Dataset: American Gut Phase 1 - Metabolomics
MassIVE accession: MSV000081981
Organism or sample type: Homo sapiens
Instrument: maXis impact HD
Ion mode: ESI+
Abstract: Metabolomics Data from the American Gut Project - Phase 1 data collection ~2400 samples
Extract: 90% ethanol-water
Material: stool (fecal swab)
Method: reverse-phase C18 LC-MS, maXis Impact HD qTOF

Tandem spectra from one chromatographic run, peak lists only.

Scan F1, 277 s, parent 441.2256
[109.0662, 12], [109.0988, 12], [119.0825, 23], [157.1338, 12], [189.0981, 11], [213.1345, 12], [215.1059, 12], [221.1503, 12], [225.1233, 12], [237.1306, 21], [259.1289, 14], [297.0947, 15], [317.1538, 13], [325.1786, 23], [379.2126, 22], [380.2722, 14], [394.8268, 13], [397.4395, 11], [405.2121, 13], [406.2213, 13], [439.1940, 100], [441.2266, 62]

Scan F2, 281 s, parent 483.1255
[122.0644, 7], [203.1366, 6], [213.0130, 10], [223.0921, 7], [227.1569, 6], [231.1783, 6], [254.1153, 7], [298.1707, 6], [303.1266, 7], [323.1254, 11], [329.1678, 6], [377.2262, 6], [381.3145, 8], [415.9142, 14], [426.1628, 9], [431.7612, 7], [435.1990, 7], [475.2598, 9], [481.2044, 26], [481.2593, 12], [481.3494, 6], [483.1306, 100]

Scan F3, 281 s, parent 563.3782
[103.0405, 3], [113.0584, 3], [148.1236, 3], [177.1129, 3], [189.1306, 4], [193.0227, 5], [214.1192, 3], [249.1598, 3], [289.1754, 3], [315.1712, 3], [392.2137, 3], [397.2186, 3], [409.2469, 3], [439.7542, 4], [454.2708, 3], [458.2908, 4], [497.6067, 4], [524.3188, 4], [545.3404, 3], [556.2999, 4], [561.3252, 21], [563.3777, 100]

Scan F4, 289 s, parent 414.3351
[94.0298, 7], [113.9651, 5], [133.0993, 10], [157.1029, 5], [161.1320, 35], [162.1046, 6], [175.1100, 6], [175.1483, 4], [201.1114, 5], [218.0552, 4], [253.1910, 5], [262.0709, 5], [271.2260, 6], [273.2215, 7], [310.7713, 6], [377.3346, 8], [381.1427, 4], [392.6689, 5], [398.3368, 9], [412.1810, 4], [412.2173, 5], [414.3390, 100]

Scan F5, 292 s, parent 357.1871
[83.0854, 6], [98.9799, 5], [116.0630, 5], [120.0778, 7], [137.0581, 5], [172.1159, 6], [193.1330, 5], [201.1605, 6], [217.0567, 5], [239.1631, 10], [240.2334, 7], [267.1737, 6], [268.1688, 8], [296.1164, 5], [297.3143, 5], [301.2072, 7], [311.1563, 6], [323.2669, 5], [341.2846, 6], [355.2065, 14], [355.2434, 21], [357.1902, 100]

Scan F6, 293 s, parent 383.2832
[133.0860, 3], [171.1374, 100], [172.1411, 11], [365.2550, 10]

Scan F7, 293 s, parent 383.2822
[171.1377, 100], [172.1397, 12], [365.2546, 16], [366.2539, 4]

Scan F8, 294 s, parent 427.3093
[171.1378, 100], [172.1403, 9], [409.2789, 20], [410.2830, 6]

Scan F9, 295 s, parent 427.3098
[171.1370, 100], [172.1407, 12], [409.2775, 14], [410.2859, 4]

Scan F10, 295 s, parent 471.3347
[89.0593, 3], [133.0849, 3], [171.1375, 100], [172.1401, 9], [453.3054, 16], [454.3073, 5], [469.2030, 4]

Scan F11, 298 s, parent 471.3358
[133.0845, 4], [171.1375, 100], [172.1417, 9], [453.3053, 14], [454.3101, 5], [471.3358, 4]

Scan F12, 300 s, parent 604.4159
[89.0592, 4], [133.0848, 6], [171.1374, 100], [172.1402, 10], [585.3840, 19], [586.3880, 5], [602.4109, 63], [604.4160, 4]

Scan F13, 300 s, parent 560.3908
[89.0588, 4], [133.0851, 5], [171.1376, 100], [172.1412, 10], [541.3585, 20], [542.3647, 5], [558.3848, 39]

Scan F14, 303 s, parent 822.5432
[89.0583, 10], [133.0844, 13], [171.1378, 100], [172.1403, 10], [683.3987, 3], [805.5048, 3], [806.5222, 4], [822.5437, 61]

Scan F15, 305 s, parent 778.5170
[133.0851, 8], [171.1375, 100], [172.1419, 12], [177.1124, 7], [639.3618, 3], [761.4929, 7], [762.4944, 4], [778.5169, 73]

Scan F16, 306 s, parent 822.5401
[89.0592, 14], [129.0714, 3], [133.0591, 5], [133.0848, 18], [147.1017, 3], [149.1384, 4], [167.0789, 5], [171.1371, 100], [172.1411, 17], [177.1103, 8], [209.1316, 4], [297.1243, 4], [357.1463, 4], [381.2009, 4], [464.2727, 5], [653.2900, 4], [673.4335, 4], [704.4501, 4], [805.5196, 4], [818.4698, 4], [819.5004, 4], [822.5438, 56]

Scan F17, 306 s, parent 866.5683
[89.0584, 22], [133.0872, 16], [147.0842, 9], [171.1363, 100], [172.1408, 22], [208.1759, 9], [215.1626, 7], [289.1655, 8], [306.2756, 11], [309.2821, 7], [381.1153, 7], [510.1902, 7], [519.3390, 11], [747.3483, 12], [828.9597, 7], [846.4175, 8], [849.5295, 10], [850.5693, 8], [858.4328, 8], [862.9209, 8], [864.4684, 7], [866.5724, 97]

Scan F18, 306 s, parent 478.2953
[109.1053, 4], [119.0870, 5], [135.0817, 4], [166.0918, 6], [171.1371, 26], [172.1399, 6], [177.1076, 5], [238.1601, 3], [251.1507, 3], [275.1550, 3], [295.2250, 4], [306.2787, 100], [307.2808, 19], [324.1963, 3], [343.1266, 5], [407.1067, 5], [414.4731, 3], [428.1832, 6], [430.1381, 6], [460.3284, 4], [475.2899, 4], [476.2896, 8]

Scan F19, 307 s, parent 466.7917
[93.0702, 13], [169.0920, 11], [171.1369, 100], [177.1127, 17], [205.0556, 11], [229.1538, 27], [251.1520, 10], [273.1711, 11], [279.1349, 10], [286.2097, 12], [287.0779, 11], [287.1630, 15], [301.2142, 10], [347.1846, 15], [391.1471, 21], [407.2024, 17], [414.9364, 11], [415.2504, 12], [418.2642, 11], [455.1913, 16], [464.2784, 21], [465.2477, 11]

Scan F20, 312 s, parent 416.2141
[119.0845, 100], [120.0880, 10], [135.0793, 11], [416.2146, 4]

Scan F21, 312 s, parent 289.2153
[86.0618, 15], [110.1050, 14], [117.0677, 11], [118.0843, 12], [129.0650, 11], [133.1023, 12], [149.1039, 18], [160.1074, 13], [180.0875, 16], [184.1588, 16], [185.1150, 17], [197.1261, 19], [201.1678, 14], [211.1483, 11], [215.1713, 11], [230.2132, 11], [242.2059, 13], [242.2488, 100], [243.2540, 30], [254.1997, 15], [271.2115, 40], [272.1522, 12]

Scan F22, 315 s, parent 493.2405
[79.0551, 11], [111.1158, 14], [131.0774, 14], [133.1574, 11], [175.1479, 14], [176.1600, 10], [194.9993, 10], [299.2573, 13], [315.2093, 20], [373.2086, 13], [374.1976, 13], [426.1403, 12], [433.2284, 20], [434.2119, 14], [444.1480, 19], [446.1463, 13], [454.2840, 14], [456.7973, 14], [490.7947, 10], [491.2679, 11], [491.3372, 14], [493.2443, 100]

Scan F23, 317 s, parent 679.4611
[111.1154, 3], [126.0526, 2], [133.0869, 6], [146.1081, 2], [166.0850, 2], [168.1034, 2], [175.1035, 3], [182.0816, 2], [199.1250, 2], [212.0094, 2], [258.2120, 2], [290.2719, 3], [309.1647, 2], [319.2552, 2], [323.2568, 3], [335.1641, 4], [442.2166, 2], [515.2723, 2], [528.6100, 2], [585.8486, 2], [636.6993, 3], [679.4617, 100]

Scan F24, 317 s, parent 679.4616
[86.0945, 1], [89.0608, 2], [127.1463, 1], [179.1450, 2], [219.1103, 2], [243.1043, 2], [335.1596, 2], [358.2335, 1], [367.2185, 2], [369.1444, 2], [373.0945, 3], [377.0393, 2], [387.1568, 1], [389.2542, 2], [468.2151, 1], [626.2654, 1], [632.6357, 1], [675.9761, 1], [676.4678, 1], [676.5385, 1], [677.4196, 2], [679.4598, 100]

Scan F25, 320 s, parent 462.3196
[100.0775, 53], [106.0492, 100], [133.0718, 52], [142.0525, 53], [167.0949, 52], [185.1252, 53], [199.1408, 58], [206.1680, 50], [266.1591, 55], [282.2854, 55], [299.2333, 64], [339.2704, 58], [401.1218, 56], [425.3033, 52], [426.2209, 53], [435.1580, 67], [437.2207, 52], [440.1617, 52], [444.3101, 91], [448.2175, 53], [458.1416, 63], [459.2896, 61]

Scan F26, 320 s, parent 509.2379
[111.0687, 12], [116.0707, 10], [124.1300, 11], [133.0993, 17], [135.1167, 10], [136.9357, 24], [163.0878, 11], [175.1354, 11], [183.1060, 11], [185.1556, 25], [199.1546, 10], [227.1338, 16], [265.1332, 10], [309.2153, 11], [329.1760, 12], [337.2659, 18], [389.1951, 16], [418.2308, 17], [424.1750, 13], [449.2087, 21], [491.2572, 11], [509.2341, 100]

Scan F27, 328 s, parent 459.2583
[123.1191, 3], [141.0915, 3], [155.0081, 3], [155.0628, 3], [157.0634, 4], [159.1156, 3], [175.1458, 4], [183.0529, 3], [183.1217, 3], [222.9629, 4], [240.9600, 3], [243.1086, 5], [255.0902, 3], [310.2232, 3], [342.2403, 4], [363.3019, 3], [419.2071, 5], [431.2743, 3], [437.1377, 3], [457.2713, 6], [457.3704, 3], [459.2548, 100]

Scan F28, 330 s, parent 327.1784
[97.0996, 6], [107.0872, 6], [116.1170, 7], [127.1118, 7], [132.0991, 8], [137.1296, 11], [151.1104, 4], [151.1443, 6], [156.1165, 6], [163.0961, 5], [163.1476, 8], [185.0238, 8], [189.1473, 6], [225.1833, 10], [247.1315, 5], [253.1249, 5], [263.2244, 6], [267.2055, 6], [277.1670, 4], [303.0174, 7], [311.1933, 6], [327.1774, 100]

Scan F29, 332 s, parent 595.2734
[82.0755, 6], [87.0421, 7], [124.0812, 9], [173.0964, 7], [185.1527, 6], [201.1318, 7], [231.2145, 7], [232.9744, 8], [288.1871, 8], [307.2000, 7], [323.2574, 7], [351.2254, 7], [355.1953, 6], [414.2037, 6], [455.2267, 7], [471.2719, 9], [480.6968, 7], [516.3109, 7], [590.2598, 7], [592.3510, 8], [593.3034, 7], [595.2716, 100]

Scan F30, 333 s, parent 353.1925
[81.0677, 5], [137.0950, 6], [151.1444, 8], [155.0713, 4], [187.1468, 8], [200.1505, 5], [216.0605, 6], [216.1988, 5], [231.0713, 6], [231.1646, 4], [233.1538, 11], [242.1455, 6], [243.2163, 5], [261.2208, 7], [292.1420, 6], [293.1713, 13], [301.9544, 7], [313.1840, 7], [331.1941, 5], [336.2628, 5], [351.2284, 6], [353.1954, 100]

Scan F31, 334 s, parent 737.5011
[89.0565, 2], [115.0715, 1], [117.0700, 2], [143.0838, 2], [167.0831, 1], [177.0864, 2], [184.1193, 1], [357.2051, 2], [394.2430, 2], [436.3655, 2], [439.2040, 1], [499.2375, 2], [539.2107, 2], [610.3740, 1], [625.0641, 3], [682.3423, 2], [718.2958, 1], [730.3846, 2], [734.5473, 2], [735.3554, 2], [735.4771, 3], [737.5032, 100]

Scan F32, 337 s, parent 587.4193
[89.0593, 4], [133.0854, 6], [199.1690, 100], [200.1726, 12], [569.3893, 21], [570.3936, 6], [587.4186, 18]

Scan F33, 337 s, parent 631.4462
[89.0585, 5], [133.0851, 7], [199.1687, 100], [200.1720, 10], [613.4153, 11], [614.4183, 5], [631.4453, 15]

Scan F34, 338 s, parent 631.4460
[89.0583, 5], [133.0856, 6], [199.1688, 100], [200.1728, 14], [613.4174, 14], [614.4232, 4], [631.4463, 16]

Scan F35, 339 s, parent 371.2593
[109.1009, 5], [121.0640, 100], [122.0680, 6], [135.0785, 8], [147.0795, 21], [159.0800, 3], [161.0963, 14], [173.0940, 6], [175.1089, 4], [175.1485, 3], [201.1627, 5], [219.1734, 6], [237.1832, 8], [249.1828, 8], [263.1985, 5], [335.2366, 21], [353.2474, 23], [354.2465, 3]

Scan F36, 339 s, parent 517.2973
[89.0594, 3], [104.1106, 2], [115.0771, 1], [123.1241, 1], [133.0845, 2], [145.1056, 2], [184.0721, 9], [199.1683, 6], [200.1728, 4], [207.1298, 2], [221.1394, 2], [231.1488, 2], [277.0070, 2], [319.2230, 2], [321.2467, 2], [363.1615, 2], [459.2898, 5], [460.2906, 3], [468.2977, 3], [473.2794, 2], [515.3689, 2], [517.2986, 100]

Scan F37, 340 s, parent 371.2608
[95.0863, 4], [121.0639, 100], [122.0681, 6], [135.0791, 8], [147.0801, 20], [159.0804, 4], [161.0951, 13], [173.0940, 5], [187.1108, 3], [201.1240, 3], [201.1645, 5], [219.1744, 7], [237.1819, 9], [249.1839, 6], [263.2013, 3], [335.2351, 20], [336.2408, 4], [353.2461, 29], [354.2501, 8]

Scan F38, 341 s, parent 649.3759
[89.0595, 7], [133.0838, 5], [146.0941, 10], [177.1108, 6], [203.1741, 4], [229.0412, 6], [309.0102, 4], [327.2000, 4], [345.2083, 4], [473.5466, 3], [495.2488, 5], [497.3632, 3], [527.3227, 4], [591.3751, 5], [597.8957, 6], [598.4021, 4], [598.9329, 6], [600.3763, 8], [600.8965, 5], [646.4163, 6], [647.4151, 4], [649.3820, 100]

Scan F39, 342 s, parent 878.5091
[120.0846, 4], [131.0740, 6], [177.1051, 5], [199.1687, 4], [337.2142, 5], [512.2601, 4], [516.3224, 4], [579.3149, 5], [695.9925, 4], [716.7285, 5], [727.4801, 5], [771.5085, 5], [778.5703, 6], [781.5293, 100], [782.5322, 47], [783.5460, 12], [803.5769, 6], [817.3923, 5], [819.3891, 5], [820.8660, 6], [831.5331, 4], [876.5438, 4]

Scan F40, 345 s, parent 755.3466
[133.0828, 36], [143.0835, 11], [171.1212, 10], [185.1272, 16], [199.1373, 11], [311.2509, 11], [313.2188, 16], [393.2615, 10], [513.2930, 12], [573.3068, 11], [633.3051, 12], [636.2971, 13], [671.5084, 11], [693.3441, 27], [695.3128, 23], [711.9219, 11], [731.3377, 11], [751.3808, 34], [751.4904, 10], [752.3759, 40], [753.3715, 98], [755.3565, 100]

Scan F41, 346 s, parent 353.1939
[76.0375, 3], [95.0880, 7], [96.0866, 4], [107.0730, 3], [119.0840, 4], [133.0810, 7], [143.0150, 4], [151.1109, 4], [151.1488, 15], [153.0338, 3], [175.1462, 8], [185.0282, 3], [191.1748, 3], [281.1707, 3], [290.1674, 2], [293.1795, 8], [295.1102, 3], [326.3735, 3], [331.3075, 3], [349.3132, 3], [351.2031, 6], [353.1949, 100]

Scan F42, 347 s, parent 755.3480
[90.0579, 6], [131.0865, 6], [133.0876, 8], [169.0975, 6], [215.1466, 6], [265.1625, 7], [455.2574, 6], [573.2944, 12], [575.2815, 14], [633.3250, 6], [635.3101, 15], [693.3498, 19], [694.3538, 9], [695.3296, 23], [696.3328, 14], [708.4558, 7], [713.3341, 7], [751.4006, 19], [752.3859, 31], [753.3694, 74], [753.5041, 11], [755.3480, 100]

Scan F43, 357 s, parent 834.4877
[734.5547, 3], [737.3517, 3], [737.5029, 100], [738.5089, 31], [739.5123, 6], [740.5148, 4], [779.3785, 4]

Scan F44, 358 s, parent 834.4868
[733.5507, 5], [737.5028, 100], [738.5083, 35], [739.5139, 11], [759.5433, 4]

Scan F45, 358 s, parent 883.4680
[133.0865, 5], [177.1169, 2], [266.2236, 1], [307.7328, 4], [311.2779, 2], [523.3022, 2], [541.2856, 2], [628.4760, 2], [763.5193, 8], [764.5074, 3], [781.5305, 10], [782.5315, 37], [783.4659, 2], [783.5362, 22], [784.5432, 4], [803.5720, 12], [804.5752, 6], [851.9510, 2], [880.5379, 2], [881.4412, 4], [881.5352, 2], [883.4664, 100]

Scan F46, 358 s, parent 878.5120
[133.0887, 4], [177.1105, 4], [763.5174, 4], [781.5308, 100], [782.5320, 50], [783.5291, 16], [803.5740, 4]

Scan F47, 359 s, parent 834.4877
[719.4916, 3], [734.5462, 3], [737.5048, 100], [738.5050, 42], [739.5141, 8]

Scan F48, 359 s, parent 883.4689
[89.0623, 4], [122.0917, 2], [133.0831, 4], [166.1256, 2], [289.0794, 2], [544.3436, 5], [583.3838, 2], [695.1729, 2], [763.5239, 7], [764.5358, 3], [780.2115, 2], [781.5292, 9], [782.5303, 43], [783.5333, 19], [784.5413, 4], [785.5386, 2], [803.5731, 11], [804.5837, 8], [880.5229, 2], [881.4146, 5], [881.5363, 2], [883.4661, 100]

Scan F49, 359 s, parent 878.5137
[781.5304, 100], [782.5333, 37], [783.5258, 8], [803.5809, 4]

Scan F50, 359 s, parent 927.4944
[89.0583, 5], [117.0923, 2], [133.0843, 3], [159.1144, 3], [366.2507, 2], [807.3805, 2], [807.5455, 9], [808.5451, 3], [825.5533, 13], [826.5546, 44], [827.5615, 20], [828.5809, 3], [847.5961, 14], [848.6045, 8], [849.6025, 3], [865.4230, 3], [867.3932, 5], [923.4133, 3], [923.4702, 3], [923.5483, 3], [925.4365, 20], [927.4958, 100]

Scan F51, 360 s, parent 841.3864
[89.0586, 6], [133.0839, 9], [197.1347, 4], [279.2090, 11], [481.2576, 3], [719.4927, 5], [721.3408, 6], [759.5439, 17], [760.5478, 7], [779.3788, 4], [781.3675, 12], [783.3824, 4], [837.5170, 5], [839.4401, 100], [841.3859, 70]

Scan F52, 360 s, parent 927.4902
[89.0593, 4], [161.1111, 3], [185.1287, 3], [199.1495, 3], [223.1468, 2], [235.1444, 3], [386.1765, 2], [565.3105, 3], [625.3346, 2], [687.3259, 2], [745.3749, 3], [807.5450, 3], [808.5519, 5], [825.5580, 11], [826.5574, 54], [827.5607, 16], [828.5721, 6], [847.5980, 11], [848.5834, 8], [924.4850, 3], [925.4460, 16], [927.4928, 100]

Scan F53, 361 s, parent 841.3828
[133.0834, 10], [157.1029, 5], [169.1047, 5], [195.1152, 7], [279.2113, 16], [280.2117, 7], [339.2288, 8], [539.2986, 7], [542.2791, 6], [601.3073, 13], [659.3422, 6], [661.3212, 8], [721.3438, 8], [759.5492, 16], [779.3909, 8], [781.3637, 24], [782.3732, 18], [837.4927, 5], [839.4389, 86], [839.5012, 13], [839.5580, 4], [841.3862, 100]

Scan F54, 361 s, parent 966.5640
[213.2189, 3], [556.8563, 4], [851.5709, 6], [865.6401, 12], [866.6409, 3], [869.5819, 100], [870.5793, 46], [871.5855, 17], [872.6085, 4], [885.5695, 4], [891.6397, 6]

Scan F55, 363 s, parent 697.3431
[131.0827, 4], [133.0831, 5], [177.1201, 4], [221.1412, 4], [255.2139, 4], [395.2532, 6], [455.2704, 6], [515.2966, 6], [517.2751, 6], [575.3141, 4], [576.3251, 5], [577.3016, 7], [635.3487, 11], [636.3434, 6], [637.3257, 13], [638.3242, 10], [645.4012, 9], [694.4482, 10], [695.1030, 4], [695.3640, 84], [695.4515, 4], [697.3421, 100]

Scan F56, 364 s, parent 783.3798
[133.0895, 13], [273.1349, 6], [385.1747, 8], [541.3236, 8], [543.3019, 6], [543.3392, 6], [603.3006, 9], [610.3486, 8], [661.3578, 12], [663.3384, 13], [721.3724, 25], [722.3770, 7], [723.3574, 29], [724.3556, 12], [730.9833, 6], [779.4205, 27], [780.4287, 25], [780.5283, 11], [781.3109, 11], [781.3989, 78], [781.4582, 13], [783.3767, 100]

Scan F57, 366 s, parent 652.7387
[87.0417, 19], [89.0576, 78], [124.0810, 28], [133.0875, 100], [144.0769, 27], [166.0868, 16], [177.1116, 77], [199.1223, 26], [201.1146, 15], [221.1371, 31], [243.1555, 15], [247.2051, 25], [310.1925, 16], [333.2212, 17], [451.2338, 25], [495.2554, 20], [644.1021, 15], [645.4113, 19], [646.7192, 26], [647.0669, 25], [651.0815, 31], [652.7322, 56]

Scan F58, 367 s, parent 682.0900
[87.0423, 18], [89.0578, 59], [121.0628, 22], [133.0849, 100], [144.0749, 21], [166.0930, 18], [177.1122, 44], [188.1011, 14], [221.1392, 29], [227.1962, 14], [247.2057, 33], [291.2262, 14], [386.1822, 14], [451.2316, 29], [674.4190, 15], [674.7789, 16], [676.0725, 22], [679.4091, 23], [679.4699, 24], [680.0955, 38], [680.4349, 71], [682.0840, 56]

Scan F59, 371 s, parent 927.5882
[89.0589, 2], [133.0838, 3], [177.1102, 1], [221.1396, 1], [227.2001, 12], [228.2039, 5], [229.2040, 2], [728.4061, 1], [749.4442, 1], [883.0002, 1], [906.6425, 1], [923.0720, 1], [923.5872, 4], [923.6364, 7], [924.0740, 3], [924.6427, 4], [925.0856, 1], [925.4324, 1], [925.5497, 7], [925.6356, 1], [926.0592, 8], [927.5886, 100]

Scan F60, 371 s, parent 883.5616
[89.0584, 2], [133.0849, 2], [177.1091, 1], [227.2001, 6], [228.2033, 4], [265.1627, 1], [683.3860, 1], [862.5783, 1], [879.6082, 7], [880.0532, 2], [880.6071, 4], [881.4152, 1], [881.5312, 6], [881.6127, 1], [882.0326, 5], [883.5615, 100]
